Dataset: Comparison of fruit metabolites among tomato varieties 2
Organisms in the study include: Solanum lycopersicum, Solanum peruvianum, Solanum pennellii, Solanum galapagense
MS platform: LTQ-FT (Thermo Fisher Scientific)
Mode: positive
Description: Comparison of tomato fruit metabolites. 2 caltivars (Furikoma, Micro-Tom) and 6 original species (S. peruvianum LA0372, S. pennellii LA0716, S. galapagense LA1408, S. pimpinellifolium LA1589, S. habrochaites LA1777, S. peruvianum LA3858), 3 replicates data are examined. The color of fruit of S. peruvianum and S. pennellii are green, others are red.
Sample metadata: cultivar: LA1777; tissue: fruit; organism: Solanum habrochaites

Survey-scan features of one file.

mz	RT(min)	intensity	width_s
811.402	39.57	1.2e4	27
235.175	39.57	8.1e3	47
759.545	39.57	7.5e3	18
697.483	39.60	1.8e4	38
540.621	39.60	9.7e3	27
759.557	39.60	9.1e3	44
346.093	39.63	6.4e4	9
249.206	39.63	3.2e4	17
348.091	39.63	1.9e4	9
309.998	39.66	2.2e4	33
520.333	39.68	4.0e4	12
277.216	39.68	2.0e4	7
266.233	39.71	2.9e4	7
308.001	39.74	2.0e4	55
338.342	39.80	6.3e4	21
266.233	39.80	2.9e4	30
782.504	39.80	8.1e3	30
609.311	39.86	7.4e3	24
339.346	39.89	1.8e4	7
249.206	39.92	2.8e4	23
142.098	39.92	1.7e4	9
198.186	39.92	9.4e3	17
782.619	39.92	5.6e3	23
454.288	39.95	4.7e4	10
612.208	39.95	9.0e3	12
1132.743	39.95	7.3e3	12
454.304	39.98	7.8e3	12
784.594	40.00	9.5e3	42
610.305	40.00	8.3e3	30
610.214	40.00	7.8e3	23
311.222	40.03	1.9e4	9
810.384	40.03	1.2e4	23
239.212	40.03	1.1e4	19
786.585	40.03	8.5e3	11
810.451	40.03	8.0e3	66
1253.535	40.03	7.2e3	9
410.762	40.03	5.9e3	24
835.538	40.06	4.2e4	380
381.036	40.06	3.1e4	30
339.345	40.06	2.4e4	10
308.001	40.06	2.3e4	69
470.358	40.06	1.6e4	23
1141.663	40.06	1.1e4	55
541.275	40.06	8.9e3	47
1124.644	40.06	6.9e3	37
142.098	40.09	2.0e4	16
317.196	40.09	1.4e4	11
376.042	40.12	4.7e4	341
293.212	40.15	2.2e4	7
812.425	40.18	9.2e3	30
759.544	40.18	6.5e3	20
784.560	40.21	9.3e3	56
698.485	40.21	5.0e3	9
381.036	40.24	2.5e4	14
780.538	40.27	7.1e3	21
540.939	40.30	1.6e4	104
239.212	40.30	9.1e3	17
380.043	40.33	8.3e3	63
345.283	40.33	8.1e3	23
541.617	40.36	1.1e4	40
376.050	40.36	8.3e3	54
382.030	40.39	2.0e4	75
143.118	40.39	9.4e3	47
811.441	40.39	5.2e3	19
782.504	40.39	4.2e3	18
327.272	40.42	9.1e3	17
782.551	40.45	5.0e4	7
266.233	40.45	2.8e4	16
836.540	40.50	2.3e4	222
811.402	40.50	1.3e4	53
755.425	40.50	1.2e4	15
609.239	40.50	1.0e4	10
759.592	40.50	7.7e3	35
339.346	40.53	6.1e4	28
142.098	40.56	1.7e4	33
469.346	40.56	1.1e4	16
235.186	40.56	7.5e3	15
782.552	40.59	5.4e4	52
1141.660	40.59	1.2e4	13
550.388	40.59	1.1e4	31
1119.691	40.59	6.0e3	17
381.036	40.62	2.4e4	23
309.998	40.62	2.2e4	60
772.450	40.62	9.1e3	13
297.241	40.64	2.2e4	10
239.212	40.64	9.5e3	15
835.517	40.64	8.6e3	10
698.486	40.64	8.0e3	16
609.312	40.64	7.3e3	27
734.574	40.67	1.2e4	53
1495.782	40.67	9.3e3	16
812.422	40.70	7.6e3	10
541.283	40.72	3.3e4	52
1125.689	40.72	1.5e4	19
784.594	40.72	9.9e3	25
378.039	40.75	5.2e4	115
382.030	40.75	1.8e4	18
540.956	40.75	7.7e3	42
1102.664	40.78	8.6e3	51
541.275	40.78	7.0e3	13
380.040	40.80	7.7e3	90
783.592	40.83	1.6e4	23
379.043	40.83	9.2e3	16
381.036	40.86	2.8e4	13
786.586	40.86	1.1e4	41
1101.662	40.86	9.6e3	125
1118.689	40.86	9.0e3	76
1119.732	40.88	2.9e4	459
266.233	40.88	2.7e4	13
609.311	40.88	6.8e3	10
782.588	40.94	2.6e4	66
469.348	40.94	8.9e3	31
1133.745	40.99	7.2e3	19
726.510	41.01	1.1e4	84
541.617	41.01	8.9e3	9
480.310	41.07	1.0e4	13
142.098	41.10	1.7e4	21
540.622	41.10	1.0e4	21
317.196	41.12	6.2e4	7
810.384	41.18	1.1e4	43
783.557	41.21	2.2e4	90
679.357	41.21	2.1e4	8
610.305	41.21	7.7e3	12
340.349	41.24	1.3e4	25
214.217	41.26	4.4e4	7
249.206	41.26	2.9e4	142
1120.737	41.26	1.2e4	26
781.560	41.26	1.1e4	26
470.358	41.26	1.0e4	10
378.039	41.29	4.7e4	13
338.345	41.29	4.5e4	86
949.558	41.29	2.4e4	8
783.608	41.29	1.1e4	22
378.020	41.29	8.5e3	60
377.046	41.29	8.0e3	64
965.554	41.32	2.7e4	10
867.477	41.32	2.1e4	8
380.042	41.32	7.1e3	46
214.217	41.34	5.9e4	7
1018.599	41.34	4.1e4	10
255.244	41.34	3.1e4	10
266.233	41.34	3.0e4	20
983.566	41.34	1.9e4	6
947.542	41.34	1.5e4	8
239.212	41.34	1.5e4	16
143.118	41.34	1.0e4	15
309.998	41.37	2.2e4	45
338.348	41.37	1.7e4	83
513.395	41.40	1.2e4	34
235.176	41.40	1.2e4	22
541.286	41.43	2.3e4	26
540.604	41.43	1.6e4	39
266.233	41.46	2.6e4	16
142.098	41.46	1.2e4	14
835.512	41.46	7.3e3	17
782.552	41.48	4.1e4	30
381.036	41.48	3.0e4	62
382.030	41.48	1.7e4	49
339.342	41.51	2.1e4	42
376.023	41.51	5.5e3	24
610.298	41.54	1.3e4	18
810.939	41.54	1.1e4	37
784.594	41.54	9.8e3	38
760.605	41.54	8.4e3	31
308.001	41.57	2.2e4	23
540.939	41.57	1.4e4	48
470.359	41.57	1.2e4	12
338.353	41.57	6.0e3	19
610.214	41.66	5.3e3	24
735.438	41.69	4.0e4	9
770.472	41.69	2.6e4	9
717.425	41.69	1.8e4	7
239.212	41.69	1.1e4	37
810.884	41.69	8.4e3	11
380.042	41.69	8.1e3	48
735.421	41.69	7.4e3	7
784.558	41.72	7.7e3	18
540.632	41.72	3.9e3	14
198.186	41.75	9.9e3	9
782.504	41.75	7.3e3	16
540.957	41.75	6.2e3	21
611.276	41.75	5.2e3	25
382.029	41.78	1.3e4	9
340.349	41.78	1.1e4	23
609.313	41.78	6.6e3	25
327.272	41.81	9.7e3	16
235.146	41.81	4.9e3	19
142.098	41.84	1.5e4	25
339.353	41.84	4.9e3	12
378.040	41.87	4.7e4	21
540.604	41.87	1.8e4	32
143.118	41.87	9.4e3	34
609.240	41.87	9.1e3	81
266.233	41.90	3.0e4	18
811.403	41.90	1.2e4	14
345.283	41.90	1.1e4	23
718.526	41.90	7.9e3	23
782.553	41.93	4.2e4	80
309.998	41.93	2.7e4	14
382.030	41.93	1.9e4	12
